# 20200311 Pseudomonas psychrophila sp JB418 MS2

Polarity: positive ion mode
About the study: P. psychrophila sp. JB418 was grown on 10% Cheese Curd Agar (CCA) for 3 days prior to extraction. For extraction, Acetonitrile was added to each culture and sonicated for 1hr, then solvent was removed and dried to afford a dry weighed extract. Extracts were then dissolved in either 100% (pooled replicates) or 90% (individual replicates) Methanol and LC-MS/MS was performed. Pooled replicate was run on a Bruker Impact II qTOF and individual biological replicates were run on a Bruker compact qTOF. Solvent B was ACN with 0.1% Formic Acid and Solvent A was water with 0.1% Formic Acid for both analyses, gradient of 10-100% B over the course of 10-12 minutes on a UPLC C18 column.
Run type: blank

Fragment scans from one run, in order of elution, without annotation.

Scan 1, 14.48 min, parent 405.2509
strong [above 10% of base peak]: [152.0633; 178.0842; 179.0894; 180.0755; 194.0964; 196.1109; 204.0898; 206.1529; 211.0000; 244.1311; 283.2678; 292.1660; 293.1340; 294.1371]

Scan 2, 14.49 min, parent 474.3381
strong [above 10% of base peak]: [172.1154; 173.1191; 174.1109]
weak [below 10%]: [175.1168; 189.0899; 196.0935; 214.0063; 233.9892; 316.1826; 318.2498; 336.2539; 472.3208; 472.3639; 472.4144]

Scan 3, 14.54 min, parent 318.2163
strong [above 10% of base peak]: [316.1804; 316.2237]
weak [below 10%]: [316.3319]

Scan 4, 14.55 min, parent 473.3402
strong [above 10% of base peak]: [172.1155; 473.3449]
weak [below 10%]: [173.1199; 174.1175; 201.0454; 217.1117; 270.0245; 286.0419; 287.0347; 336.2505; 363.9811; 471.1024; 471.3579; 471.3924]

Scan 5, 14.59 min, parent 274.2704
strong [above 10% of base peak]: [164.9436; 165.9505; 169.9687; 172.1298; 179.9701; 212.0256; 212.2423; 225.1145; 230.2481; 230.2837; 254.0827; 256.2668; 257.2550; 271.3403]

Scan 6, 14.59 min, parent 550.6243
strong [above 10% of base peak]: [550.6287]
weak [below 10%]: [172.1053; 191.1162; 192.0499; 213.0408; 221.2042; 265.9641; 277.1076; 298.3576; 313.1943; 457.1043; 459.3237; 548.3393; 548.6130]

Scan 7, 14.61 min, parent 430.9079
strong [above 10% of base peak]: [158.9641; 226.9507; 311.2895; 312.3000; 429.3219]
weak [below 10%]: [159.0137; 185.0410; 219.1904; 229.0041; 229.0946; 257.2587; 310.2640; 310.2888; 313.3384]

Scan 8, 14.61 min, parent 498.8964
strong [above 10% of base peak]: [158.9637; 226.9513]
weak [below 10%]: [174.9778; 227.9577; 232.0978; 236.9176; 250.0340; 250.9032; 268.0147; 295.0386; 321.8109; 360.8002; 365.1246; 497.2391]

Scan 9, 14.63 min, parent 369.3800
strong [above 10% of base peak]: [324.3272; 325.3239]
weak [below 10%]: [158.9685; 172.8568; 177.1590; 182.1932; 190.8651; 219.8059; 283.8893; 298.1462; 323.1517; 323.8050; 326.3350; 366.7029]

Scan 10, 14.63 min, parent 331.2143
strong [above 10% of base peak]: [158.0961; 172.8642; 176.8776; 186.8714; 190.8732; 200.8688; 201.8685; 202.8716; 204.8840; 208.8792; 218.8835; 222.8993; 228.8743; 331.2152]

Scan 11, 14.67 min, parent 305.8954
strong [above 10% of base peak]: [144.8675; 145.8741; 162.8750; 163.8845; 172.8740; 173.8699; 177.8643; 179.8828; 180.8819; 190.8793; 194.9059; 204.8615; 253.8786; 267.8897]

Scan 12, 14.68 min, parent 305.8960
strong [above 10% of base peak]: [145.8748; 162.8779; 163.8845; 172.8701; 173.8692; 177.8659; 179.8766; 180.8900; 187.8598; 187.8841; 190.8756; 191.8817; 200.8691; 208.8795]

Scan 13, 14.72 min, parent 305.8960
strong [above 10% of base peak]: [145.8745; 161.8673; 163.8880; 172.8633; 173.8713; 177.8682; 179.8806; 180.8862; 187.8845; 189.8816; 190.8733; 191.8753; 199.8726; 208.8909]

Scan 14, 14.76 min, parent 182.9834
strong [above 10% of base peak]: [145.9891; 150.9686; 156.9428; 160.0108; 164.9806]
weak [below 10%]: [144.9156; 144.9384; 144.9991; 146.9882; 148.9811; 154.9567; 156.9956; 159.9478; 175.9610]

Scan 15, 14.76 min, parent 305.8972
strong [above 10% of base peak]: [144.8690; 145.8749; 161.8670; 162.8796; 163.8847; 171.8712; 173.8719; 174.8766; 177.8648; 180.8842; 190.8722; 191.8745; 194.8995; 205.8932]

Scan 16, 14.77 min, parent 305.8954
strong [above 10% of base peak]: [145.8763; 156.8710; 161.8717; 162.8794; 163.8865; 172.8611; 173.8689; 177.8650; 180.8895; 190.8779; 191.8829; 197.8882; 200.8772; 235.8666]

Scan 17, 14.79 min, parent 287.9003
strong [above 10% of base peak]: [146.8820; 156.8732; 162.8827; 172.8653; 190.8701; 200.8666; 201.8736; 204.8870; 208.8833; 218.8770; 222.8994; 222.9248; 226.8918; 240.9080]

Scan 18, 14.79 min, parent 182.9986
strong [above 10% of base peak]: [145.9893; 146.0176; 146.9892; 147.9964; 149.9889; 150.9706; 150.9920; 159.9724; 164.9866]
weak [below 10%]: [147.0179; 154.0684; 155.9765; 157.9974; 160.0072]

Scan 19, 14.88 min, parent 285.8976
strong [above 10% of base peak]: [144.8665; 156.8663; 170.8677; 172.8635; 180.8884; 188.8750; 190.8724; 200.8658; 201.8682; 206.8861; 208.8833; 222.8982; 226.8916; 240.9071]

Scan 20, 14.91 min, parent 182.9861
strong [above 10% of base peak]: [145.9898; 150.9686; 160.0031]
weak [below 10%]: [146.9916; 148.9969; 149.9796; 154.9658; 156.9501; 159.9698; 161.0059; 164.9829; 169.9864]

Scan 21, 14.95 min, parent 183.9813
strong [above 10% of base peak]: [145.9911; 150.9679; 160.0053; 161.0079; 164.9851]
weak [below 10%]: [144.9223; 144.9559; 147.9507; 148.9789; 158.9576; 159.9673; 160.9811; 164.0006; 172.9864]

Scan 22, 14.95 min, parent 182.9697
strong [above 10% of base peak]: [145.9916; 150.9704; 152.9722; 160.0053]
weak [below 10%]: [146.9936; 149.9856; 150.9966; 161.0150; 163.9980; 164.9890; 173.9855; 174.9405; 178.0112]

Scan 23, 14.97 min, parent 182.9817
strong [above 10% of base peak]: [145.9911; 147.0119; 150.9685; 154.9608; 156.9480; 158.9291; 163.9824; 164.0080; 164.9809; 170.9241; 172.8830; 180.8597]
weak [below 10%]: [145.9278; 161.0074]

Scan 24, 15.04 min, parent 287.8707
strong [above 10% of base peak]: [144.8676; 156.8689; 162.8755; 172.8617; 180.8906; 188.8815; 189.8760; 190.8753; 200.8696; 201.8636; 208.8825; 222.9013; 226.8944; 240.9069]

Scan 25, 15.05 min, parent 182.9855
strong [above 10% of base peak]: [145.9911; 150.9700; 152.9798; 159.9781; 160.0045]
weak [below 10%]: [144.9190; 144.9537; 146.0232; 148.9922; 151.9710; 154.9496; 155.0652; 156.9507; 162.9024]

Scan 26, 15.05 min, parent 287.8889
strong [above 10% of base peak]: [156.8685; 162.8738; 172.8656; 190.8729; 194.9106; 199.8753; 200.8730; 201.8672; 204.8963; 208.8810; 218.8828; 222.8951; 226.8899; 240.9061]

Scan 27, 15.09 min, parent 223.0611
strong [above 10% of base peak]: [145.9901; 146.9856; 150.9617; 152.9182; 152.9651; 155.9741; 159.9701; 160.9310; 160.9738; 164.9900; 173.9864; 191.0023; 209.0101; 216.9444]

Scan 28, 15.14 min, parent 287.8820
strong [above 10% of base peak]: [144.8672; 162.8818; 171.8650; 172.8620; 180.8878; 188.8736; 190.8740; 200.8653; 201.8640; 204.8903; 206.8849; 208.8798; 222.9007; 226.8994]

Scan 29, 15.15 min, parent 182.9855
strong [above 10% of base peak]: [144.9288; 145.9918; 149.9800; 150.9671; 159.9711; 160.0006; 164.9900; 174.9262; 180.8912]
weak [below 10%]: [144.9833; 149.0378; 155.9910; 156.9425; 168.9810]

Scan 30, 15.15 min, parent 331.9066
strong [above 10% of base peak]: [172.8634; 173.8649; 189.8725; 190.8725; 191.8745; 200.8708; 201.8639; 202.8693; 204.8875; 208.8822; 209.8822; 218.8660; 222.8973; 226.8927]
